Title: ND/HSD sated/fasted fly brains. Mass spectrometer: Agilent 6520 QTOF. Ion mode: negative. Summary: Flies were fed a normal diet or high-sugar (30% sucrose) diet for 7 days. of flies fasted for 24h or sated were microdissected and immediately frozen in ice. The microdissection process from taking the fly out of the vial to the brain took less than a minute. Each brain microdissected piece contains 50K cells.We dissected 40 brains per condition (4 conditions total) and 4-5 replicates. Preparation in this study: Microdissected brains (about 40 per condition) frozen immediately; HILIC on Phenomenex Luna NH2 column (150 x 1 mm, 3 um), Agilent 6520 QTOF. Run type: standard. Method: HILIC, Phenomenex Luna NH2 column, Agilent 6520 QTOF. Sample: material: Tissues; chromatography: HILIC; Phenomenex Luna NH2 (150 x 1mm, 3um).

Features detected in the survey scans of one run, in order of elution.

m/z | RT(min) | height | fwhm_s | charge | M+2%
956.980 | 18.27 | 1.1e3 | 11 | - | -
432.831 | 18.27 | 7.1e2 | 39 | - | -
807.989 | 18.27 | 5.9e2 | 10 | - | -
173.077 | 18.30 | 7.4e2 | 37 | - | -
233.060 | 18.30 | 7.1e2 | 26 | - | -
257.926 | 18.30 | 6.3e2 | 16 | - | -
290.906 | 18.32 | 1.1e3 | 40 | - | -
346.879 | 18.32 | 9.5e2 | 34 | - | -
440.872 | 18.32 | 6.8e2 | 39 | - | -
195.040 | 18.32 | 5.3e2 | 17 | - | -
268.901 | 18.33 | 9.4e2 | 61 | - | -
143.108 | 18.33 | 9.3e2 | 12 | - | -
259.922 | 18.33 | 5.7e2 | 56 | - | -
137.937 | 18.35 | 6.9e2 | 30 | - | -
367.887 | 18.35 | 6.7e2 | 24 | - | -
171.137 | 18.37 | 5.5e2 | 10 | - | -
1015.979 | 18.37 | 5.1e2 | 14 | - | -
235.920 | 18.38 | 7.7e2 | 12 | - | -
491.805 | 18.38 | 6.1e2 | 25 | - | -
195.036 | 18.38 | 5.2e2 | 14 | - | -
138.935 | 18.40 | 7.0e2 | 13 | - | -
256.237 | 18.42 | 4.8e2 | 12 | - | -
285.051 | 18.43 | 4.7e2 | 6 | - | -
199.172 | 18.45 | 5.9e2 | 14 | - | -
212.924 | 18.45 | 4.7e2 | 15 | - | -
150.934 | 18.47 | 7.3e2 | 10 | - | -
456.831 | 18.48 | 1.2e3 | 45 | - | -
209.933 | 18.48 | 1.1e3 | 18 | - | -
285.099 | 18.48 | 6.3e2 | 12 | - | -
270.935 | 18.48 | 5.4e2 | 6 | - | -
272.885 | 18.50 | 7.6e2 | 7 | - | -
1031.973 | 18.50 | 5.6e2 | 14 | - | -
289.909 | 18.52 | 1.0e3 | 41 | - | -
150.937 | 18.52 | 8.7e2 | 16 | - | -
444.863 | 18.52 | 8.6e2 | 20 | - | -
211.928 | 18.52 | 6.8e2 | 12 | - | -
367.887 | 18.52 | 5.9e2 | 22 | - | -
325.016 | 18.52 | 5.4e2 | 9 | - | -
152.931 | 18.52 | 5.2e2 | 21 | - | -
492.797 | 18.53 | 5.2e2 | 14 | - | -
